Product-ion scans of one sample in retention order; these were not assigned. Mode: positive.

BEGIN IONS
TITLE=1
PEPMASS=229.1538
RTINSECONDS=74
229.1572 100
227.1255 26
211.1313 34
211.0919 18
184.0984 6
183.1145 30
173.0459 17
150.1885 10
150.1617 28
150.1008 7
149.0608 27
146.1523 9
141.9767 27
135.1211 29
118.0884 29
END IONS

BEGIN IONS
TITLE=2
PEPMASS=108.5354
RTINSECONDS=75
103.0142 18
96.0089 100
90.9486 37
89.9616 63
87.0053 100
END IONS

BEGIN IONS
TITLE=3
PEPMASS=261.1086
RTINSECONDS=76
261.1123 100
244.8968 22
244.1228 16
237.1076 19
227.1315 23
220.9485 29
220.0452 33
216.1435 26
215.0577 10
209.1516 17
207.1325 29
205.0434 25
195.0958 23
191.0106 22
183.1395 31
181.0497 24
132.1018 29
123.0807 33
END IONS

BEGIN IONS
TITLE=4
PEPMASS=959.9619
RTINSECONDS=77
959.9614 100
957.9749 42
949.7269 24
924.8231 30
878.4280 51
845.5984 33
832.9687 32
825.0127 39
818.0669 55
801.9254 29
799.2536 24
787.0821 16
767.9088 32
766.7249 33
758.9556 36
684.8798 35
658.2979 15
640.7582 42
524.7757 46
454.1826 6
360.8139 40
353.7946 38
311.0930 31
246.2551 52
242.0926 22
END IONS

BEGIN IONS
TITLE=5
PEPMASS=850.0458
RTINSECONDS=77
808.9938 19
808.0067 100
807.0565 14
801.4357 11
791.5446 19
789.8620 31
694.0040 17
675.9886 23
644.0434 25
632.8271 27
629.0371 17
615.9580 27
585.0749 12
583.9935 29
559.7968 18
549.7439 22
539.6528 46
508.4421 20
504.0096 18
487.0833 26
451.9530 27
431.9523 14
356.8824 20
349.9685 25
292.9197 30
245.9308 23
244.9249 26
END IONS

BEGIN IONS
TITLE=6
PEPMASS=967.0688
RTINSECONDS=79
957.5723 20
946.5619 31
923.0060 24
922.7263 33
922.2251 21
922.0272 100
922.0117 63
901.7716 31
884.9978 30
858.4919 19
849.8930 40
822.7244 14
809.7184 27
792.8929 41
779.2821 62
765.8277 17
740.9685 41
705.4675 34
673.7915 21
667.0675 37
664.4993 29
648.7386 36
638.8624 24
578.8356 37
370.9818 52
319.9276 28
256.9696 25
132.1155 61
END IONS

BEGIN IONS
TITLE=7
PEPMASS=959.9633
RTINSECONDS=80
959.9701 100
958.0098 14
906.2483 13
865.1448 25
861.1149 13
858.0026 14
850.6696 6
805.2386 17
793.3686 20
790.9180 14
787.8181 16
664.7759 12
596.6137 16
560.8459 17
535.0673 9
513.8127 3
452.7008 10
337.1059 23
END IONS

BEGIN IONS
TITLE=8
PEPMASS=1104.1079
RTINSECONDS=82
1077.9679 23
1045.7474 21
1039.9247 14
1020.2227 18
1009.7094 26
944.2635 14
943.9703 18
927.2667 9
914.9406 27
897.6868 21
831.3397 14
810.9350 24
801.3904 14
789.9734 18
781.7757 25
702.9563 15
549.8136 19
393.0688 29
326.8269 32
317.9288 17
184.1009 34
183.9501 12
183.9070 27
183.0989 100
181.0818 29
158.8165 39
146.0826 38
133.0930 35
END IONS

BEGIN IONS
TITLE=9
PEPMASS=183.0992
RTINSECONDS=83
183.1029 100
177.9707 8
167.1066 32
165.0889 39
160.0011 37
159.9692 73
158.9718 39
155.0733 28
153.0820 28
149.1354 32
143.9639 33
141.9615 92
136.9505 25
132.9737 13
131.9738 10
130.9641 42
126.0649 27
125.9855 30
124.0507 29
123.0450 92
113.9634 40
112.9690 38
108.9652 28
97.9699 72
95.0510 30
END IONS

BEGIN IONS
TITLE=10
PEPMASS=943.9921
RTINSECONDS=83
943.9900 100
921.8324 10
890.4703 27
888.6679 24
834.7247 16
821.5499 10
801.6266 23
795.9351 15
764.8265 10
759.6618 21
734.7582 11
732.8734 19
727.0459 15
680.1169 6
607.9173 16
604.9946 17
545.9467 14
507.6756 14
480.0274 12
468.9765 21
365.8116 3
199.0978 30
183.0937 27
END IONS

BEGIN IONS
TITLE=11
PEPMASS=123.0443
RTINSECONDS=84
111.0167 48
102.0325 100
100.0296 67
97.0265 52
97.0127 49
88.0242 62
79.0163 53
END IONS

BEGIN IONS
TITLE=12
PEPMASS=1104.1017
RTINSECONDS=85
1059.4656 24
1057.9662 22
1043.9159 18
1040.3990 58
1039.9502 34
1039.0400 28
987.9773 39
953.0068 20
944.0129 30
938.0549 36
831.8727 35
784.3902 23
742.6359 33
725.7869 29
679.9822 33
678.9769 20
639.7167 8
505.0319 32
461.0118 44
321.8611 46
220.9868 39
185.0770 33
184.9355 16
184.1017 54
183.0985 70
181.0833 100
END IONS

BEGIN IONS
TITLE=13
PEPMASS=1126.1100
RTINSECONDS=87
1030.6824 17
1022.1479 32
973.4103 24
944.0379 27
943.9872 40
923.0405 15
922.0275 57
921.9936 65
915.3379 37
914.9530 23
905.5845 29
860.9403 43
859.6167 38
843.0396 36
831.8388 30
702.0767 26
678.8945 18
677.9521 36
619.7531 46
599.7841 43
589.1114 30
338.1033 33
261.1098 30
209.0740 41
205.1162 37
205.0891 43
189.0786 49
188.0713 100
END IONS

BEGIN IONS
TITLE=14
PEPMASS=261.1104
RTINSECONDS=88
261.1090 100
259.1028 32
252.1265 41
243.1268 31
236.0833 5
225.1496 13
218.8614 30
217.0711 44
206.1095 41
203.0444 40
199.9910 39
188.0767 58
137.0553 42
133.0954 28
132.1050 54
129.0646 51
125.1003 43
87.0814 15
END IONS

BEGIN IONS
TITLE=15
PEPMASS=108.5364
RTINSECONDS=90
105.0153 35
98.7376 11
98.5116 100
97.5108 28
END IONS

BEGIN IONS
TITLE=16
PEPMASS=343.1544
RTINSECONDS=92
328.1185 36
328.0717 32
327.0139 42
307.1121 43
287.9666 46
278.7444 32
256.9919 48
239.1477 16
209.0855 32
202.9962 47
189.0294 36
185.1195 44
163.0736 100
136.0750 10
105.0337 52
END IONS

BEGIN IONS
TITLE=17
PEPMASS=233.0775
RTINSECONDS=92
217.1413 61
217.1078 63
205.0207 100
173.0879 61
171.0694 71
168.9466 93
154.1341 54
151.0718 45
86.0991 97
END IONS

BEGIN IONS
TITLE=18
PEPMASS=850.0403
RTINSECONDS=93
810.0014 30
808.9879 28
807.9922 100
800.1249 26
675.9709 35
661.0652 34
624.8459 40
621.2682 42
616.9204 24
614.7892 43
603.7927 36
601.7720 53
585.9551 42
538.9603 43
501.0149 37
471.9693 38
451.9611 37
431.9564 35
359.9459 26
348.9688 30
341.9044 50
302.9319 30
299.9258 37
287.9565 45
272.8481 23
247.9927 41
225.9288 52
80.9489 54
END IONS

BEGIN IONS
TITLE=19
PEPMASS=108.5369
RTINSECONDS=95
98.5658 17
98.5106 100
87.9218 35
87.0034 69
80.7916 5
78.0650 14
77.8350 9
END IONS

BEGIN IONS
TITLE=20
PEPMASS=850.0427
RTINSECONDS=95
850.0320 35
832.0101 21
808.9935 34
807.9955 100
782.0978 29
751.0565 33
741.9479 37
705.0395 32
689.0475 28
676.0222 42
666.7299 27
662.6093 27
593.8248 40
592.9966 21
573.3053 35
573.0245 29
536.7377 24
523.9468 25
480.7637 27
438.8335 30
384.8705 42
296.0957 21
292.9195 34
283.1525 27
267.1577 34
228.1152 42
226.9966 21
113.0028 36
END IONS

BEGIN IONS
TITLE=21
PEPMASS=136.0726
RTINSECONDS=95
136.0734 100
108.0954 34
END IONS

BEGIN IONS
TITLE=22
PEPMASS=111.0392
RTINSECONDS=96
108.8490 12
108.6065 16
108.4781 35
100.5553 33
100.0695 23
99.9482 24
99.5291 31
99.5154 42
98.5112 100
90.5249 29
END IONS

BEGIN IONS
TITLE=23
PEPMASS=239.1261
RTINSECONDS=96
223.0930 63
217.0856 43
199.1623 46
197.9186 66
166.0777 85
163.0762 96
147.0983 100
136.0726 76
135.1119 79
125.0291 25
124.0485 69
123.0806 88
119.0733 79
END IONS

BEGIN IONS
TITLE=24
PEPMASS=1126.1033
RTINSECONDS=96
1022.9736 24
1015.3707 40
976.9171 48
944.0372 40
943.9822 61
923.0278 23
922.0103 56
917.6904 23
899.2358 32
810.0010 41
791.0128 26
678.0655 32
632.0018 41
565.9465 38
550.1631 24
545.9653 51
422.9715 39
334.0614 26
249.0612 21
248.9232 45
231.0853 34
209.1170 45
206.1065 44
205.0940 100
202.9734 28
190.0845 45
189.0703 41
188.0748 32
END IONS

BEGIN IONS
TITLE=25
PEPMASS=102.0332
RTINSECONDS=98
97.0323 37
89.0251 49
88.0244 93
80.0179 46
79.0181 100
END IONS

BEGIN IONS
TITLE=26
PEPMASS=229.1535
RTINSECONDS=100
229.1550 92
213.1871 50
212.0995 65
211.0935 33
201.1395 51
186.9768 49
183.1112 100
159.9684 47
149.0542 41
145.9337 50
118.0862 35
116.0731 52
85.1040 55
END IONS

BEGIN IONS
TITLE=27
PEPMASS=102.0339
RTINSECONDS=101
97.0324 43
91.0264 35
88.0250 100
79.0217 36
END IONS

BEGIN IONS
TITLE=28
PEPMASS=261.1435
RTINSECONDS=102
256.8356 33
244.1096 15
243.1546 39
243.0337 32
229.7847 16
227.1345 45
219.9566 48
209.1199 52
207.1410 54
177.0860 46
162.9973 59
143.0827 60
135.0079 38
132.1029 100
127.0780 39
119.0842 37
115.0513 51
END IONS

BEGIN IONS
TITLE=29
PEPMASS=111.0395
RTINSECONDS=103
111.0398 39
100.0317 90
99.0163 89
93.0460 28
88.0216 81
87.0053 100
83.0859 64
END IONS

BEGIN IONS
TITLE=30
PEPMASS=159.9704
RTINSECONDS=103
159.9714 100
156.9953 20
143.1041 18
141.9743 9
141.9578 70
141.0946 47
130.9709 31
125.9511 26
124.0817 40
115.9786 28
114.1150 18
113.9112 25
99.0281 55
97.9717 55
END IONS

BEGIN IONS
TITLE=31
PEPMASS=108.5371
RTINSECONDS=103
98.5559 13
98.5126 100
96.0089 30
90.9448 24
77.0024 30
END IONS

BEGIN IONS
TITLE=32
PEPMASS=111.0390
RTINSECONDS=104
109.5158 47
108.5360 41
99.5273 38
99.0136 92
98.5114 100
87.0037 35
END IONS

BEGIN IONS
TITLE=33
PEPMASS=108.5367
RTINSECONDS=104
100.1609 12
98.8344 27
98.6487 9
98.5500 20
98.5129 100
98.3527 16
87.0014 36
78.4941 39
END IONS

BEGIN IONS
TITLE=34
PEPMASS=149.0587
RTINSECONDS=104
149.0602 100
142.9995 18
131.9738 40
130.0511 54
127.0534 23
126.0648 51
122.0177 26
113.9579 50
113.0620 51
105.0305 38
102.9758 31
84.9600 56
END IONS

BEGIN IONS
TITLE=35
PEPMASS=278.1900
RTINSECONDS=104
278.1887 100
272.9169 26
259.2498 42
239.3012 4
233.1296 29
225.1464 6
205.0946 34
201.0464 32
190.8787 18
151.0790 36
149.0222 72
143.0993 44
END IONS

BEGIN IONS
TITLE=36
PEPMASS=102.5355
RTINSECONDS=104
97.0273 53
88.8676 26
88.0216 100
85.0324 57
79.0163 97
END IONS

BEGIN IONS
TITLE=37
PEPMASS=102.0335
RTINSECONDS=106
99.5333 45
97.0284 100
90.5263 47
88.5250 67
88.0244 82
END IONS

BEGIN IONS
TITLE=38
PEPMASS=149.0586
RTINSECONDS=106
149.0606 100
135.0773 53
131.9995 39
131.9784 40
130.9800 22
105.9913 68
90.9789 69
88.0375 48
END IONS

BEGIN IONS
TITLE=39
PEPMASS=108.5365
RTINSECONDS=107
103.9991 49
98.5117 100
98.0198 13
97.5186 40
95.5090 43
87.0038 55
END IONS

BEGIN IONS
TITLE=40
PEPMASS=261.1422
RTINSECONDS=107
261.1411 99
245.0679 43
244.9964 38
244.0638 8
243.2042 48
228.1723 24
227.1645 45
227.1225 46
219.0348 47
217.0768 20
217.0329 20
216.8836 33
188.0685 36
169.0938 48
162.9771 49
133.1687 31
132.1058 100
130.0544 31
107.0809 46
99.0539 44
END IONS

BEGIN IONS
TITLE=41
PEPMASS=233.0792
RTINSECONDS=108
233.0763 100
217.1412 18
217.1060 11
217.0767 20
217.0474 16
216.1572 23
216.1317 13
215.0896 20
198.9968 17
180.9720 16
173.1322 30
167.9531 13
151.9330 19
98.0041 22
END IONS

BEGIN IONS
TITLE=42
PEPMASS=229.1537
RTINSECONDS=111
229.1550 100
216.0939 35
213.1612 35
211.1314 19
211.0939 15
204.9695 35
193.1239 27
186.9579 26
183.1126 33
182.1375 19
181.0792 24
180.0134 7
177.1311 41
174.9709 29
168.1156 18
163.8590 11
159.9711 29
153.0944 21
151.0767 26
149.0577 47
145.8737 17
117.0753 39
116.9656 19
116.0691 56
114.1300 5
86.0954 27
END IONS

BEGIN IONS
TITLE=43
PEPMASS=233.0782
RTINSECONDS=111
233.0780 100
217.1121 15
215.1277 17
199.0363 18
190.9640 21
186.1000 21
182.9405 25
181.0124 21
170.1970 8
170.0647 7
134.0419 25
95.0898 20
END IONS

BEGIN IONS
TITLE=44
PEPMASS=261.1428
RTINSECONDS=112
249.1273 58
245.0899 74
244.1633 43
244.1322 86
243.1610 56
228.0644 70
217.0770 34
209.1488 47
198.1202 41
156.0802 34
152.0581 51
149.0991 73
141.0923 56
132.1042 85
130.0512 57
124.0663 70
123.1028 100
107.0851 76
105.0194 64
99.0500 89
86.0973 70
84.0455 78
END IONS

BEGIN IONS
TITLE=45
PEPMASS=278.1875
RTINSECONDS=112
278.1884 100
273.1371 34
263.1084 28
233.1449 38
226.1529 27
219.0614 27
219.0349 27
205.1122 40
200.1934 43
193.0989 25
179.0864 18
169.1301 30
155.9683 25
149.1355 40
149.0263 39
141.0875 27
129.0533 27
86.0991 25
END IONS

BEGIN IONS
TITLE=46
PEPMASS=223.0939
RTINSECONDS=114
223.0931 92
207.1353 27
207.1067 48
205.1231 46
205.0576 43
183.9986 28
183.9771 24
183.0964 28
177.9814 35
176.0664 5
167.0270 34
162.0065 35
159.9718 100
157.9708 34
153.0894 37
END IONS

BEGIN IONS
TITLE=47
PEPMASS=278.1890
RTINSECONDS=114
278.1899 100
234.1390 38
225.1405 35
221.1494 62
218.1325 57
211.1024 41
204.0455 49
191.0820 52
129.0691 17
110.0678 43
86.0972 65
END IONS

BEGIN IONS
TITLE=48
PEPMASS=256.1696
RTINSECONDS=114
240.1416 25
239.1430 54
236.9454 42
232.0413 47
212.1493 63
197.0802 44
171.1032 47
155.0733 62
137.0995 43
136.0726 55
133.0884 29
129.1030 100
123.0785 52
117.0906 44
END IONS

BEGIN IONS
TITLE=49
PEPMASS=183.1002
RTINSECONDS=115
183.1028 100
167.1349 29
165.1013 42
161.9762 39
160.9758 21
159.9700 79
159.9499 38
153.9589 44
141.9522 23
137.0995 30
131.9739 27
128.9427 17
127.0803 46
125.9824 30
125.0958 26
125.0630 43
123.0498 27
109.0981 13
85.0618 10
END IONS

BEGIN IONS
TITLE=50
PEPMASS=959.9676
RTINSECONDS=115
959.9617 100
958.0214 30
957.9722 33
932.8809 29
907.7751 24
898.1158 39
892.8154 36
884.1464 26
878.7460 21
839.0173 27
770.9745 26
751.0732 52
713.5479 51
704.4857 40
690.8128 40
686.0819 17
640.9291 48
581.2917 34
580.9276 21
567.9205 21
542.7188 34
524.0335 28
523.6604 22
513.0515 40
507.7384 35
361.0291 37
314.1896 32
287.9530 54
END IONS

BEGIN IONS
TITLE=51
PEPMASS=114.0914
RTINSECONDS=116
114.0917 100
97.0676 9
END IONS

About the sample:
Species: Homo sapiens
Instrument: maXis
Run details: method: C18 reverse phase, ESI positive, maXis; extract: ethanol-water (1:1); clinical group: psoriasis; material: skin swab
Project: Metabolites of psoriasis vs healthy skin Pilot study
